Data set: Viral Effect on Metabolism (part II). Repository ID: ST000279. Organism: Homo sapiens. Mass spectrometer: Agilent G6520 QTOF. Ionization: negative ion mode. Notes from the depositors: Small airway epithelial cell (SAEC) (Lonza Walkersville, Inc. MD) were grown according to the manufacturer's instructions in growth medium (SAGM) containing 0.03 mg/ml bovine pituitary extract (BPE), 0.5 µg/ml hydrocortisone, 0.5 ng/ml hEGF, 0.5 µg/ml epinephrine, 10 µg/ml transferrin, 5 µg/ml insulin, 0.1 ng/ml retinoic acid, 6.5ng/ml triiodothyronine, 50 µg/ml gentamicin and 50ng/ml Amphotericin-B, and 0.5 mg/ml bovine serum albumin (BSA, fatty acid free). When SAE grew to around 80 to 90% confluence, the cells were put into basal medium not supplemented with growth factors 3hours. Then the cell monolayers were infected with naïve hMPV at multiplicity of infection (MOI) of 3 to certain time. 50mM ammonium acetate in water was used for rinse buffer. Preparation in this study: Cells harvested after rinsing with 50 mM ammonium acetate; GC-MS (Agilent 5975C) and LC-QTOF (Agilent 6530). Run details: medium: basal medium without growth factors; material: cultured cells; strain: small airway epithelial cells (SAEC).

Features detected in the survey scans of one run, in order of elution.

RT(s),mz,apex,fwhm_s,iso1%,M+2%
396,305.034,2.2e3,11,-,-
396,265.029,1.8e3,93,-,-
396,220.064,1.6e3,9,-,-
396,157.009,1.3e3,17,-,-
396,341.023,1.3e3,45,-,-
397,430.976,1.6e3,14,-,-
398,248.049,2.0e3,53,-,-
399,894.944,1.5e3,227,-,-
400,351.092,1.5e3,25,-,-
401,202.052,3.1e3,57,-,-
401,183.008,1.5e3,28,-,-
401,316.063,1.2e3,26,-,-
401,165.031,1.1e3,8,-,-
402,365.109,1.4e3,52,-,-
404,307.014,1.5e3,28,-,-
404,581.366,1.2e3,89,-,-
405,327.015,1.8e3,19,-,-
407,215.037,1.5e3,23,-,-
407,210.916,1.2e3,96,-,-
408,192.067,1.3e3,10,-,-
408,269.050,1.1e3,9,-,-
409,173.958,1.3e3,138,-,-
409,344.987,1.3e3,19,-,-
409,237.092,1.1e3,59,-,-
410,235.179,2.0e3,10,-,-
410,607.386,1.2e3,10,-,-
410,416.270,1.1e3,14,-,-
411,132.996,1.2e3,13,-,-
412,248.045,2.2e3,16,-,-
412,262.073,1.8e3,61,-,-
413,316.070,1.4e3,21,-,-
414,261.057,1.9e3,78,-,-
414,250.036,1.1e3,18,-,-
415,345.089,2.3e3,57,-,-
415,432.263,1.1e3,45,-,-
415,448.261,1.1e3,88,-,-
415,388.133,1.1e3,26,-,-
416,291.102,1.4e3,11,-,-
417,394.974,1.7e3,139,-,-
417,365.102,1.1e3,16,-,-
418,140.032,1.2e3,18,-,-
418,334.142,1.1e3,59,-,-
419,330.119,2.3e3,17,-,-
420,74.025,2.6e3,69,-,-
420,263.040,2.4e3,6,-,-
421,287.100,1.6e3,105,-,-
421,344.980,1.5e3,71,-,-
421,273.013,1.2e3,17,-,-
422,344.102,1.4e3,12,-,-
423,124.994,3.0e3,59,-,-
423,205.049,1.8e3,53,-,-
423,391.092,1.3e3,19,-,-
424,444.973,1.7e3,81,-,-
425,348.118,1.5e3,19,-,-
426,359.068,2.3e3,55,-,-
426,494.968,1.9e3,229,-,-
426,165.022,1.4e3,25,-,-
426,487.181,1.1e3,13,-,-
427,435.118,1.6e3,20,-,-
427,341.013,1.1e3,15,-,-
429,242.175,1.3e3,22,-,-
433,265.147,2.1e3,108,-,-
434,315.115,1.9e3,12,-,-
434,388.814,1.2e3,77,-,-
435,389.033,1.3e3,22,-,-
435,279.004,1.1e3,7,-,-
436,218.994,1.5e3,30,-,-
436,487.177,1.3e3,37,-,-
437,498.221,1.4e3,47,-,-
438,146.174,1.4e3,16,-,-
439,439.185,1.2e3,35,-,-
440,291.127,2.0e3,18,-,-
440,513.110,1.9e3,34,-,-
440,158.082,1.1e3,18,-,-
441,331.086,2.9e3,40,-,-
441,394.230,1.6e3,29,-,-
441,681.163,1.4e3,29,-,-
441,311.168,1.3e3,128,-,-
442,319.025,2.1e3,58,-,-
442,499.136,1.4e3,48,-,-
443,435.116,1.3e3,31,-,-
444,455.180,1.4e3,55,-,-
445,365.263,1.6e3,107,-,-
446,833.239,1.5e3,45,-,-
448,498.139,2.0e3,45,-,-
448,144.995,1.9e3,60,-,-
450,384.144,2.8e3,55,-,-
450,242.075,1.8e3,47,-,-
450,359.130,1.8e3,35,-,-
450,426.154,1.2e3,43,-,-
451,291.124,1.9e3,26,-,-
453,267.072,1.8e3,24,-,-
453,389.038,1.2e3,9,-,-
453,230.039,1.1e3,30,-,-
455,694.956,1.6e3,60,-,-
455,158.084,1.1e3,31,-,-
456,358.134,3.4e3,56,-,-
456,275.102,1.1e3,7,-,-
457,449.127,1.3e3,60,-,-
458,325.182,1.1e3,9,-,-
459,280.983,3.0e3,240,-,-
459,249.034,2.8e3,24,-,-
459,359.133,1.5e3,17,-,-
460,380.975,1.8e3,51,-,-
461,190.054,1.4e3,91,-,-
461,279.006,1.1e3,35,-,-
461,158.081,1.1e3,22,-,-
462,194.056,1.4e3,49,-,-
462,391.094,1.1e3,24,-,-
463,375.119,2.6e3,63,-,-
463,344.096,1.7e3,56,-,-
464,330.102,2.7e3,10,-,-
464,817.265,1.8e3,33,-,-
467,519.118,2.7e3,37,-,-
467,687.171,1.5e3,23,-,-
467,190.056,1.1e3,11,-,-
467,504.152,1.1e3,22,-,-
467,132.012,1.1e3,27,-,-
468,315.117,2.8e3,54,-,-
469,263.035,2.8e3,24,-,-
469,176.982,1.6e3,13,-,-
469,650.217,1.5e3,46,-,-
469,393.058,1.2e3,7,-,-
469,530.965,1.2e3,57,-,-
470,225.078,2.5e3,74,-,-
470,223.014,1.9e3,68,-,-
470,671.196,1.7e3,20,26,-
471,525.125,1.4e3,18,-,-
471,230.040,1.2e3,21,-,-
472,273.013,1.6e3,7,-,-
472,117.059,1.4e3,19,-,-
474,311.169,2.7e3,5,-,-
474,325.183,2.6e3,9,-,-
474,337.235,2.3e3,285,-,-
474,555.095,2.2e3,19,25,45
474,707.172,2.1e3,15,32,48
474,124.997,1.7e3,16,-,-
474,883.002,1.7e3,5,-,-
474,969.002,1.7e3,128,-,-
474,279.233,1.5e3,5,-,-
474,365.265,1.4e3,96,-,-
474,255.376,1.4e3,76,-,-
474,691.973,1.3e3,12,-,-
474,723.148,1.2e3,21,-,-
474,339.200,1.2e3,13,-,-
474,367.357,1.1e3,6,-,-
474,267.232,1.1e3,6,-,-
476,273.008,1.6e3,29,-,-
476,409.027,1.1e3,17,-,-
477,387.046,3.4e3,29,19,44
477,230.987,3.3e3,140,-,-
477,251.070,2.3e3,28,-,-
477,289.078,1.4e3,17,-,-
477,308.084,1.1e3,39,-,-
478,218.994,2.7e3,31,-,-
478,561.103,1.5e3,17,-,-
479,129.089,1.2e3,53,-,-
480,393.052,3.1e3,38,-,-
481,597.079,2.6e3,37,26,69
481,444.992,2.4e3,33,-,-
481,330.978,2.3e3,98,-,-
481,233.001,1.7e3,46,-,-
481,388.127,1.2e3,10,-,-
482,285.042,1.5e3,9,-,-
483,395.045,1.1e3,27,-,-
483,279.055,1.1e3,8,-,-
483,138.020,1.1e3,60,-,-
484,372.074,1.8e3,18,-,-
484,265.006,1.7e3,7,-,-
484,316.066,1.2e3,19,-,-
485,116.967,1.3e3,12,-,-
486,388.131,1.6e3,48,-,-
486,288.983,1.3e3,30,-,-
487,446.999,1.4e3,32,-,-
488,194.054,1.1e3,28,-,-
489,216.067,1.6e3,20,-,-
490,325.027,1.2e3,12,-,-
490,352.857,1.1e3,61,-,-
491,248.043,2.4e3,123,-,-
491,394.865,1.5e3,29,-,-
491,730.963,1.1e3,31,-,-
492,562.915,1.6e3,30,-,-
492,662.858,1.3e3,7,-,-
493,433.024,1.6e3,30,-,-
493,129.050,1.5e3,8,-,-
493,336.909,1.2e3,34,-,-
493,136.891,1.1e3,23,-,-
494,189.044,1.2e3,21,-,-
494,223.018,1.2e3,15,-,-
494,269.247,1.2e3,78,-,-
495,655.038,2.5e3,29,-,-
495,432.030,1.2e3,33,-,-
496,272.086,1.7e3,32,-,-
496,502.960,1.5e3,29,-,-
497,206.021,1.7e3,40,-,-
497,504.959,1.4e3,30,-,-
497,451.011,1.3e3,30,-,-
498,620.875,1.3e3,23,-,-
498,487.989,1.3e3,26,-,-
499,881.032,1.7e3,43,-,-
499,560.921,1.2e3,28,-,-
499,288.987,1.1e3,7,-,-
499,339.056,1.1e3,40,-,-
499,453.008,1.1e3,35,-,-
500,372.075,2.1e3,39,-,-
500,883.035,1.3e3,30,-,-
500,250.042,1.3e3,44,-,-
500,659.034,1.1e3,30,-,-
501,772.954,2.9e3,19,-,-
501,180.998,2.2e3,12,-,-
501,316.062,1.5e3,22,-,-
501,357.074,1.2e3,12,-,-
502,263.041,2.7e3,19,-,-
502,712.995,2.1e3,25,-,-
502,941.004,1.6e3,21,-,-
502,438.028,1.6e3,21,-,-
502,129.044,1.6e3,8,-,-
502,119.135,1.3e3,16,-,-
502,395.112,1.2e3,28,-,-
503,657.034,2.5e3,31,24,40
503,382.892,1.1e3,16,-,-
504,490.982,2.6e3,29,-,-
504,774.949,2.1e3,20,-,-
504,226.998,2.1e3,43,-,-
504,285.033,1.5e3,13,-,-
504,1058.917,1.1e3,22,-,-
505,714.994,2.7e3,24,30,59
505,830.913,2.2e3,19,-,-
505,888.871,1.9e3,19,-,-
505,998.964,1.6e3,17,-,-
505,342.917,1.5e3,15,-,-
505,1000.960,1.2e3,19,-,-
505,344.981,1.1e3,14,-,-
505,440.030,1.1e3,21,-,-
506,315.034,1.8e3,33,-,-
506,722.816,1.8e3,19,-,-
506,660.861,1.6e3,20,-,-
506,307.006,1.3e3,29,-,-
506,1056.920,1.2e3,19,-,-
506,608.895,1.2e3,24,-,-
506,452.825,1.2e3,30,-,-
507,602.904,3.4e3,23,-,-
507,380.071,1.9e3,24,-,-
507,832.909,1.9e3,18,-,-
507,279.056,1.5e3,33,-,-
507,271.983,1.2e3,12,-,-
507,828.915,1.2e3,21,-,-
508,662.860,3.5e3,17,-,-
508,282.961,2.5e3,36,-,-
508,357.126,1.9e3,12,-,-
508,890.868,1.7e3,18,-,-
508,770.955,1.6e3,22,-,-
508,129.047,1.4e3,10,-,-
508,948.826,1.3e3,19,-,-
508,605.996,1.3e3,120,-,-
508,382.897,1.1e3,11,-,-
508,489.986,1.0e3,31,-,-
509,434.853,3.2e3,22,-,-
509,322.936,2.7e3,26,-,-
509,345.089,2.4e3,64,-,-
509,340.919,1.8e3,25,-,-
509,492.811,1.7e3,22,-,-
509,342.914,1.6e3,13,-,-
509,666.855,1.4e3,19,-,-
510,720.818,2.0e3,18,-,-
510,552.767,1.9e3,20,-,-
510,289.071,1.6e3,18,-,-
510,329.935,1.1e3,19,-,-
511,150.886,3.5e3,32,-,-
511,494.809,3.4e3,17,-,-
511,664.857,2.7e3,21,-,-
511,195.810,2.5e3,49,-,-
511,201.039,1.6e3,24,-,-
511,380.971,1.6e3,42,-,-
511,440.849,1.5e3,22,-,-
511,498.804,1.4e3,21,-,-
511,780.774,1.4e3,19,-,-
511,778.781,1.2e3,16,-,-
511,610.726,1.1e3,16,-,-
512,221.012,3.2e3,39,-,-
512,263.050,2.7e3,21,-,-
512,496.806,2.5e3,22,-,-
512,398.876,1.5e3,19,-,-
512,612.722,1.4e3,16,-,-
512,458.833,1.2e3,17,-,-
513,274.051,3.1e3,59,-,-
513,554.764,2.2e3,16,-,-
513,269.978,1.9e3,34,-,-
513,284.958,1.8e3,34,-,-
513,387.054,1.7e3,20,-,-
513,154.880,1.7e3,20,-,-
513,400.873,1.4e3,19,-,-
513,342.918,1.4e3,11,-,-
513,272.794,1.4e3,18,-,-
513,96.922,1.3e3,33,-,-
513,276.049,1.3e3,81,-,-
513,670.682,1.1e3,11,-,-
513,132.920,1.1e3,32,-,-
514,556.762,1.2e3,17,-,-
514,310.080,1.2e3,13,-,-
514,388.818,1.1e3,7,-,-
515,152.883,3.5e3,32,-,-
515,134.898,2.0e3,38,-,-
515,137.035,1.9e3,76,-,-
515,189.046,1.6e3,24,-,-
515,210.842,1.3e3,18,-,-
515,394.977,1.3e3,20,-,-
515,420.088,1.1e3,14,-,-
515,208.845,1.1e3,25,-,-
516,161.995,1.7e3,57,-,-
516,265.014,1.4e3,7,-,-
516,814.847,1.2e3,10,-,-
517,579.016,3.1e3,15,-,-
517,197.807,3.0e3,114,-,-
517,270.975,2.8e3,15,-,-
517,754.889,1.8e3,14,-,-
517,256.849,1.5e3,18,-,-
517,521.148,1.5e3,33,-,-
517,251.072,1.4e3,8,-,-
517,326.759,1.3e3,21,-,-
517,421.090,1.2e3,13,-,-
517,413.101,1.2e3,16,-,-
517,583.007,1.1e3,10,-,-
517,594.969,1.1e3,20,-,-
517,111.006,1.1e3,31,-,-
518,581.012,3.1e3,14,-,-
518,696.932,2.9e3,12,-,-
518,636.975,2.5e3,13,-,-
518,694.942,2.4e3,15,-,-
518,114.023,1.8e3,49,-,-
518,525.053,1.1e3,10,-,-
518,250.833,1.1e3,15,-,-
519,405.069,3.1e3,18,25,-
519,202.052,2.6e3,20,-,-
519,288.986,2.2e3,17,-,-
519,640.971,2.2e3,13,-,-
519,535.168,1.9e3,23,40,-
519,698.928,1.9e3,13,-,-
519,124.993,1.7e3,14,-,-
519,521.140,1.4e3,10,-,-
519,756.887,1.4e3,13,-,-
519,256.853,1.3e3,14,-,-
519,583.013,1.3e3,10,-,-
519,812.850,1.1e3,12,-,-
519,388.823,1.1e3,35,-,-
519,444.972,1.1e3,16,-,-
520,839.097,1.2e3,16,-,-
520,323.096,1.1e3,7,-,-
520,198.892,1.1e3,26,-,-
521,956.980,1.9e3,57,-,-
521,152.938,1.5e3,56,-,-
521,486.895,1.4e3,21,-,-
521,781.138,1.4e3,17,-,-
521,289.068,1.3e3,6,-,-
521,308.085,1.2e3,24,-,-
521,762.712,1.2e3,18,-,-
521,428.936,1.1e3,21,-,-
521,897.057,1.1e3,11,-,-
521,258.847,1.1e3,26,-,-
522,704.752,1.8e3,14,-,-
522,723.179,1.7e3,18,-,-
522,371.079,1.6e3,4,-,-
522,899.052,1.5e3,12,-,-
522,199.804,1.5e3,47,-,-
522,841.096,1.4e3,15,-,-
522,702.757,1.3e3,15,-,-
522,760.711,1.2e3,13,-,-
522,706.753,1.2e3,11,-,-
522,420.095,1.1e3,5,-,-
523,547.212,1.9e3,47,-,-
523,665.224,1.8e3,18,39,-
523,783.134,1.2e3,15,-,-
523,480.965,1.1e3,38,-,-
524,181.002,2.4e3,26,-,-
524,550.860,1.2e3,18,-,-
524,549.189,1.2e3,11,-,-
524,648.793,1.2e3,23,-,-
525,471.925,1.4e3,21,-,-
525,532.885,1.2e3,10,-,-
525,902.882,1.1e3,11,-,-
525,138.020,1.1e3,9,-,-
526,236.065,1.5e3,15,-,-
526,416.963,1.2e3,14,-,-
526,141.125,1.1e3,47,-,-
527,469.929,1.2e3,18,-,-
528,490.907,1.5e3,26,-,-
528,752.985,1.1e3,56,-,-
530,435.002,1.5e3,11,-,-
531,209.073,1.6e3,9,-,-
531,394.159,1.1e3,20,-,-
533,819.204,2.9e3,22,-,-
534,235.075,2.7e3,52,-,-
534,313.021,1.5e3,40,-,-
536,423.078,2.6e3,58,-,-
536,318.041,1.8e3,13,-,-
537,520.159,1.7e3,34,-,-
537,479.186,1.1e3,16,-,-
538,579.165,2.9e3,29,-,-
538,996.351,1.5e3,30,80,-
538,154.945,1.1e3,8,-,-
